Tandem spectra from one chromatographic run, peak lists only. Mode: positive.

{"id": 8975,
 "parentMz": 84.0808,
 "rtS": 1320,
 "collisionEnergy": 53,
 "data": [[56.0498, 253], [84.0809, 999]]}

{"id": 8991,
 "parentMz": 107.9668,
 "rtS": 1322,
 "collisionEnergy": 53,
 "data": [[62.9998, 999], [76.1558, 230]]}

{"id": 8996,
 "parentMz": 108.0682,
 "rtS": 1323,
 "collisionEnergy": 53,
 "data": [[63.0001, 999], [64.9744, 346], [70.0274, 308], [96.0414, 336], [98.9358, 370]]}

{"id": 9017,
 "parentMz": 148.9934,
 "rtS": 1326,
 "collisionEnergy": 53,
 "data": [[51.2172, 794], [57.2356, 902], [57.9167, 821], [70.6869, 799], [78.4771, 799], [88.7509, 999], [89.8156, 973], [99.9915, 978], [107.9681, 996]]}

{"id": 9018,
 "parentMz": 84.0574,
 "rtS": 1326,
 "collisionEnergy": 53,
 "data": [[56.0499, 999], [74.0585, 534]]}

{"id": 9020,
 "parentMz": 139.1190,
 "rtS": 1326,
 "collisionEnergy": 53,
 "data": [[65.0360, 220], [92.1104, 999], [122.0691, 292], [126.1576, 234], [139.1230, 377]]}

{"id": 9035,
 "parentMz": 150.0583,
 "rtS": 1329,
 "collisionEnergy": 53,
 "data": [[56.0498, 985], [61.0110, 999], [74.0240, 132], [104.0531, 514], [133.0318, 395], [150.0578, 160]]}

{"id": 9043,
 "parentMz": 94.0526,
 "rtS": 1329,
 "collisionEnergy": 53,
 "data": [[52.0186, 999], [74.5324, 470], [88.3418, 535], [92.0028, 774]]}

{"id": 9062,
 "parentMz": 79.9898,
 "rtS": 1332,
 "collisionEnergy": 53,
 "data": [[51.1952, 909], [51.8173, 799], [58.9895, 816], [75.9743, 999]]}

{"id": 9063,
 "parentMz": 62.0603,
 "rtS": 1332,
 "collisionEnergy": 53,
 "data": [[62.0603, 999]]}

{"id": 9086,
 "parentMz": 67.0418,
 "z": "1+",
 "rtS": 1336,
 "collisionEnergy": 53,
 "data": [[50.2901, 841], [58.8939, 918], [61.9390, 999]]}

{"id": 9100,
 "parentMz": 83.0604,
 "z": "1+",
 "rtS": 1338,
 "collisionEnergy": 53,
 "data": [[83.0603, 999]]}

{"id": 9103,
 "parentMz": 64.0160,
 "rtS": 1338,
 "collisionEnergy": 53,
 "data": [[53.9603, 566], [60.0573, 542], [64.0183, 999]]}

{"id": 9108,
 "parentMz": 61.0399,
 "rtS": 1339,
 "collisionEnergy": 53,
 "data": [[51.8922, 116], [58.6008, 116], [61.0400, 999]]}

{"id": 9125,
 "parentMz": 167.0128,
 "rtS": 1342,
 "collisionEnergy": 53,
 "data": [[70.8997, 303], [76.0620, 225], [92.0031, 295], [96.0527, 332], [102.9967, 239], [104.0576, 454], [121.0844, 999]]}

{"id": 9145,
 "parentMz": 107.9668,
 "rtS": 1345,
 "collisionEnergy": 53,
 "data": [[60.9221, 242], [62.9998, 999], [66.9271, 223], [70.9936, 294], [72.0808, 341]]}

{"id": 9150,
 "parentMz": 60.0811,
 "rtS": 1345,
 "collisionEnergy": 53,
 "data": [[60.0447, 53], [60.0560, 12], [60.0811, 999]]}

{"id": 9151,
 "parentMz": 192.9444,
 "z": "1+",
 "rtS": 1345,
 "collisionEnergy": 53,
 "data": [[59.6683, 784], [61.7307, 667], [89.4347, 823], [97.5708, 743], [147.9105, 895], [150.8464, 999], [151.0621, 750], [153.2126, 792]]}

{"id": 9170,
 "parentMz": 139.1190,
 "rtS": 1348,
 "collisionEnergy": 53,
 "data": [[54.9976, 208], [92.0005, 400], [92.0052, 383], [92.1104, 999], [95.1161, 243]]}

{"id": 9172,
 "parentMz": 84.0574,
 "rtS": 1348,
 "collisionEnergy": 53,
 "data": [[56.0497, 999], [56.9525, 524], [84.0563, 570]]}

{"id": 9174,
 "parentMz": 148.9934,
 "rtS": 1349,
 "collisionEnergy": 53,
 "data": [[53.2268, 698], [58.2691, 779], [66.5123, 748], [75.7615, 726], [78.3323, 782], [92.0021, 932], [104.7696, 999], [113.2814, 794], [121.8394, 882], [144.3817, 961]]}

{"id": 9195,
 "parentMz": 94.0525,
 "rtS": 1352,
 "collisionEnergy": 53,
 "data": [[67.9780, 587], [69.0061, 622], [92.0015, 999]]}

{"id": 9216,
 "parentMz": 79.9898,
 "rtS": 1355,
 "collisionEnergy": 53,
 "data": [[77.4875, 955], [78.3381, 999]]}

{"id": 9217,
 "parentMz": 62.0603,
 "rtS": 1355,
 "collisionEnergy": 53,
 "data": [[50.2300, 92], [50.8984, 81], [51.3338, 87], [57.2596, 94], [62.0604, 999]]}

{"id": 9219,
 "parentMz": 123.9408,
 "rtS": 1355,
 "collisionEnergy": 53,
 "data": [[52.9355, 186], [77.0914, 999], [92.0029, 255]]}

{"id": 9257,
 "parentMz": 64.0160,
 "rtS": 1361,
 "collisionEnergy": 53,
 "data": [[51.0413, 414], [53.2801, 457], [57.1149, 451], [57.1709, 393], [59.7299, 480], [64.0185, 999]]}

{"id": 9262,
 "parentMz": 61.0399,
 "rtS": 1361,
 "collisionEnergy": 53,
 "data": [[54.9280, 132], [61.0399, 999]]}

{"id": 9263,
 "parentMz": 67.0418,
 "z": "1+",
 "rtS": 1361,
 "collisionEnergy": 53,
 "data": [[66.0340, 648], [67.0293, 999]]}

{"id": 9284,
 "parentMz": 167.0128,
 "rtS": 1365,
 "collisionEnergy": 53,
 "data": [[53.0291, 155], [56.1543, 170], [57.1993, 157], [63.5702, 149], [72.7552, 188], [80.4647, 154], [84.9602, 180], [121.0842, 999]]}

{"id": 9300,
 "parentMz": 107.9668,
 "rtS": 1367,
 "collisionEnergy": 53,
 "data": [[59.9528, 273], [60.0873, 269], [62.9999, 999], [63.9314, 290], [92.0021, 818], [96.8618, 375]]}

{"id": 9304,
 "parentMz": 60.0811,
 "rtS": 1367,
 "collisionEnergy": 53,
 "data": [[60.0447, 52], [60.0560, 22], [60.0811, 999]]}

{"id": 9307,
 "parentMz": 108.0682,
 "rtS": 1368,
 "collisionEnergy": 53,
 "data": [[50.4352, 270], [55.2675, 310], [62.9626, 315], [63.0000, 999], [69.8697, 335], [73.6587, 268], [80.6717, 345]]}

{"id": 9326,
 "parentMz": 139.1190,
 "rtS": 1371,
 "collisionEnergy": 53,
 "data": [[84.9997, 182], [92.1103, 999], [121.0400, 201]]}

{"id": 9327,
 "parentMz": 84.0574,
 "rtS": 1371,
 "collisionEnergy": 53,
 "data": [[51.2729, 657], [56.0499, 999], [56.3235, 569], [76.2702, 630]]}

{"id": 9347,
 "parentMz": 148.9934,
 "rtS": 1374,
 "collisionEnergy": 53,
 "data": [[58.0115, 686], [63.3099, 544], [65.3826, 559], [107.9667, 999], [109.6048, 627], [118.8656, 649]]}

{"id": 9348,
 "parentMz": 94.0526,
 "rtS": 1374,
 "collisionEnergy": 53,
 "data": [[92.0030, 999]]}

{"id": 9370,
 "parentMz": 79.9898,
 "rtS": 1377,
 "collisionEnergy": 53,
 "data": [[54.0110, 999], [70.1745, 931], [70.4687, 975]]}

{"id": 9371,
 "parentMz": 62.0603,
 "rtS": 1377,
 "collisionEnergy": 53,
 "data": [[50.0513, 80], [54.0650, 76], [59.7897, 85], [62.0603, 999]]}

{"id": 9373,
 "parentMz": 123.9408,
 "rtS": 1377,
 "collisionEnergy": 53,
 "data": [[77.0913, 999], [80.9685, 302]]}

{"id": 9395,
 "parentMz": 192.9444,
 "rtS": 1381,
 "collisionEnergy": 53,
 "data": [[50.7534, 481], [57.7044, 530], [70.8206, 555], [74.4371, 591], [84.9329, 558], [92.0020, 999], [104.6822, 567], [136.0513, 631]]}

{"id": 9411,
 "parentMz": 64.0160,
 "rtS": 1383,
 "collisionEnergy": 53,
 "data": [[53.4677, 311], [54.3532, 378], [55.3975, 353], [57.1537, 324], [57.1570, 430], [64.0184, 999]]}

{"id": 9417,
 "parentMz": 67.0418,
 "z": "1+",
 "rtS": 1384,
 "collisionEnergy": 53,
 "data": [[66.0340, 605], [67.0294, 999], [67.0373, 236]]}

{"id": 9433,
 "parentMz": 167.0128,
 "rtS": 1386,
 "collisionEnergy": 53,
 "data": [[53.0152, 144], [56.0578, 152], [72.9054, 146], [84.9007, 226], [91.0882, 171], [92.0008, 228], [104.0577, 512], [119.9787, 172], [121.0845, 999]]}

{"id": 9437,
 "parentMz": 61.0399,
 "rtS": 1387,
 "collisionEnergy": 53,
 "data": [[61.0287, 455], [61.0399, 999], [61.0844, 926]]}

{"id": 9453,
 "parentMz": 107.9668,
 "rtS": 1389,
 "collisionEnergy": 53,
 "data": [[62.9999, 999], [72.0812, 297], [80.0263, 172]]}

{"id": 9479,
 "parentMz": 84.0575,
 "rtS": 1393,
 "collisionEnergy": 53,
 "data": [[56.0498, 999], [58.9882, 623], [70.8762, 560]]}

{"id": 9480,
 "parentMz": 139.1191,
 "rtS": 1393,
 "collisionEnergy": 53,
 "data": [[92.1104, 999], [116.0023, 250], [121.0397, 619]]}

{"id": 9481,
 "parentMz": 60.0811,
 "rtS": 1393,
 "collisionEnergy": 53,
 "data": [[60.0448, 50], [60.0560, 22], [60.0811, 999]]}

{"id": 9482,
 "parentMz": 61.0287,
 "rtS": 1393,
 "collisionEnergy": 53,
 "data": [[53.8671, 210], [57.6416, 248], [61.0287, 999]]}

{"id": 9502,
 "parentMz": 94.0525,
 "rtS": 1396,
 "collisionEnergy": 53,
 "data": [[63.1316, 881], [67.6460, 913], [69.2708, 999], [92.0004, 959]]}

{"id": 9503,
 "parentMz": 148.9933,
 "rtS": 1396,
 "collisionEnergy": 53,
 "data": [[70.0476, 715], [92.0011, 960], [107.9678, 999], [121.4170, 906], [142.7484, 860]]}

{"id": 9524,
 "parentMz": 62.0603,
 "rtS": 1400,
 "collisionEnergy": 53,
 "data": [[62.0603, 999]]}

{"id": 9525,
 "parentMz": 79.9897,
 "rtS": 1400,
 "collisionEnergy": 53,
 "data": [[56.4111, 999]]}

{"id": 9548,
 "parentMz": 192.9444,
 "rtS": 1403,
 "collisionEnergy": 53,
 "data": [[51.7933, 310], [56.9795, 346], [60.8262, 331], [62.4944, 303], [103.9073, 359], [113.4170, 434], [152.0654, 999]]}

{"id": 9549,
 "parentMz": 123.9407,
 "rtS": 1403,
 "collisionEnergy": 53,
 "data": [[59.0680, 375], [77.0912, 999], [85.0449, 334]]}

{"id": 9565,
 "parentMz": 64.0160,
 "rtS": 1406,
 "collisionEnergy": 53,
 "data": [[52.1112, 616], [64.0181, 999]]}

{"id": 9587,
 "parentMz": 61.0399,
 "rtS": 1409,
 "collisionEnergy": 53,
 "data": [[61.0287, 433], [61.0399, 999], [61.0845, 680]]}

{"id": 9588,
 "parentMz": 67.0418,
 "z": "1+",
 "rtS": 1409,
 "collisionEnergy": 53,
 "data": [[51.5653, 902], [54.1007, 911], [55.7497, 988], [58.3710, 868], [60.3879, 977], [62.1366, 999]]}

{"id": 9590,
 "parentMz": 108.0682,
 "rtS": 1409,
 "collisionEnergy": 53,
 "data": [[51.1962, 294], [53.1064, 253], [54.4382, 254], [62.8007, 226], [63.0000, 999], [97.1498, 286]]}

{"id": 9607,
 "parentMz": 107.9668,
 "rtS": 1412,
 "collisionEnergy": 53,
 "data": [[62.9999, 999], [63.9663, 277], [90.0777, 338], [101.9035, 354]]}

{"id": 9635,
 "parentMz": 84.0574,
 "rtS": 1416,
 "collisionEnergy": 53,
 "data": [[56.0499, 873], [68.0093, 999]]}

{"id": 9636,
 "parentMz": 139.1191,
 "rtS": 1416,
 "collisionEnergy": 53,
 "data": [[92.1104, 999], [121.0398, 115]]}

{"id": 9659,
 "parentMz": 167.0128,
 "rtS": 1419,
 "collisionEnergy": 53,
 "data": [[58.9986, 205], [92.0029, 354], [104.0575, 435], [121.0842, 999]]}

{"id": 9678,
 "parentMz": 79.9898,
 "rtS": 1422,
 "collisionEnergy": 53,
 "data": [[53.1032, 810], [77.4570, 999]]}

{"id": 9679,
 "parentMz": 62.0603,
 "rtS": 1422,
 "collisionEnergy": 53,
 "data": [[62.0604, 999]]}

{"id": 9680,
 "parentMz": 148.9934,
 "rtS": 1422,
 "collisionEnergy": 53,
 "data": [[50.1628, 707], [50.8084, 860], [52.8580, 909], [54.5210, 732], [78.9047, 867], [97.8877, 999], [124.3901, 984]]}

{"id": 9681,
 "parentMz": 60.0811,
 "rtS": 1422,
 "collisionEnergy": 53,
 "data": [[60.0447, 49], [60.0560, 24], [60.0811, 999]]}

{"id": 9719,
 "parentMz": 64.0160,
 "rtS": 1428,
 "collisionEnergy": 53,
 "data": [[54.0763, 646], [64.0185, 999]]}

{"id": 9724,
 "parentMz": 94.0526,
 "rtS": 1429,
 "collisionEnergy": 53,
 "data": [[52.0187, 926], [53.6826, 918], [61.2562, 948], [85.7239, 999], [91.9991, 924]]}

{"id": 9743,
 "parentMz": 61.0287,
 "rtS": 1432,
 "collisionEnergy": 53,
 "data": [[54.1177, 204], [55.4908, 170], [61.0288, 999]]}

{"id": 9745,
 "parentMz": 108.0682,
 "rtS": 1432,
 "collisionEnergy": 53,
 "data": [[59.4960, 248], [62.9998, 999], [72.0806, 266], [75.5936, 250], [95.7505, 267], [97.5635, 265], [98.6930, 295]]}

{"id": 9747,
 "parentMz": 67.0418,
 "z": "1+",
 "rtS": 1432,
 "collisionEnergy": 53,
 "data": [[54.0059, 999]]}

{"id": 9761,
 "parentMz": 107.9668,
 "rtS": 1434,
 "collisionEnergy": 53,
 "data": [[62.9998, 999], [72.0810, 292], [87.8949, 211]]}

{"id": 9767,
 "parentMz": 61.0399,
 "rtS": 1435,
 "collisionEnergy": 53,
 "data": [[56.9630, 136], [61.0399, 999]]}

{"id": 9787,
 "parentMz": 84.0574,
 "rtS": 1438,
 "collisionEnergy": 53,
 "data": [[56.0497, 999], [61.0536, 543], [68.9892, 629]]}

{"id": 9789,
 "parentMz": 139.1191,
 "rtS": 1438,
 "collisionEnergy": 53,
 "data": [[92.1105, 999], [114.8989, 212], [139.1214, 233]]}

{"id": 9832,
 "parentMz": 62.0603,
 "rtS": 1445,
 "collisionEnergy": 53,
 "data": [[62.0603, 999]]}

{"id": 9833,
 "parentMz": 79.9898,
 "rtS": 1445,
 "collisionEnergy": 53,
 "data": [[50.9099, 999], [52.7003, 798], [71.0969, 865], [74.7049, 908], [75.0366, 914]]}

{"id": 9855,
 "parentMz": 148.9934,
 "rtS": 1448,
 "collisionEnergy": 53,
 "data": [[66.6865, 875], [67.7255, 722], [80.4953, 900], [97.5370, 704], [107.9670, 999]]}

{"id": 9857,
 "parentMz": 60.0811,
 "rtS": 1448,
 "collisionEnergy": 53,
 "data": [[60.0447, 56], [60.0559, 28], [60.0811, 999]]}

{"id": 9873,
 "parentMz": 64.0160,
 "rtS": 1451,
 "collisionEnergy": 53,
 "data": [[53.4780, 384], [64.0183, 999]]}

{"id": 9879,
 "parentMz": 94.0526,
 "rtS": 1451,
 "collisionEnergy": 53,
 "data": [[70.1560, 967], [82.4068, 999]]}

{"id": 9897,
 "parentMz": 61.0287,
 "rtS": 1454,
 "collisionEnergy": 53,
 "data": [[51.1998, 237], [61.0286, 999]]}

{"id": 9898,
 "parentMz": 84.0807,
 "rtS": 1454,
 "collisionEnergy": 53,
 "data": [[56.0498, 223], [84.0811, 999]]}

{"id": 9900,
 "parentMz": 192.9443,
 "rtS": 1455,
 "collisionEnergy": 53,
 "data": [[56.1235, 599], [61.5691, 672], [62.3995, 656], [62.7697, 658], [69.4649, 695], [73.4198, 750], [92.0031, 999], [121.5980, 732], [157.3418, 659]]}

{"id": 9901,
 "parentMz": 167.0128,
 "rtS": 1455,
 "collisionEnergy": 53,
 "data": [[80.0503, 359], [92.0010, 487], [104.0580, 329], [108.9931, 359], [121.0846, 999]]}

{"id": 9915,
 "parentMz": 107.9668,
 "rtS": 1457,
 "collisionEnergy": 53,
 "data": [[60.9853, 270], [62.9998, 999], [84.0905, 221]]}

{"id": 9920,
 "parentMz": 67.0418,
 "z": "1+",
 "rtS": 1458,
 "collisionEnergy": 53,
 "data": [[50.4397, 638], [53.2506, 686], [55.4535, 635], [56.3477, 641], [67.0418, 999]]}

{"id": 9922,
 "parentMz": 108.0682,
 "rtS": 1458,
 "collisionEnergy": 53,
 "data": [[59.0893, 279], [62.9999, 999], [72.0811, 440]]}

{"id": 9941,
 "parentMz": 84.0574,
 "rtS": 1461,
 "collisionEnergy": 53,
 "data": [[56.0497, 999]]}

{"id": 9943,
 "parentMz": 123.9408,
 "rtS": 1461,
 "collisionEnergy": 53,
 "data": [[59.0680, 380], [77.0913, 999], [80.0496, 540], [100.0592, 478]]}

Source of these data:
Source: Mus musculus
Acquired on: Thermo Q Exactive Orbitrap
Material: duodenum intestinal content
Treatment: vehicle (saline)
Time: 4 h after injection
Sample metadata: treatment group: Vehicle; chromatography: HILIC; Merck SeQuant ZIC-HILIC (150 x 2.1 mm, 5 µm); sample source: Intestinal content
Study: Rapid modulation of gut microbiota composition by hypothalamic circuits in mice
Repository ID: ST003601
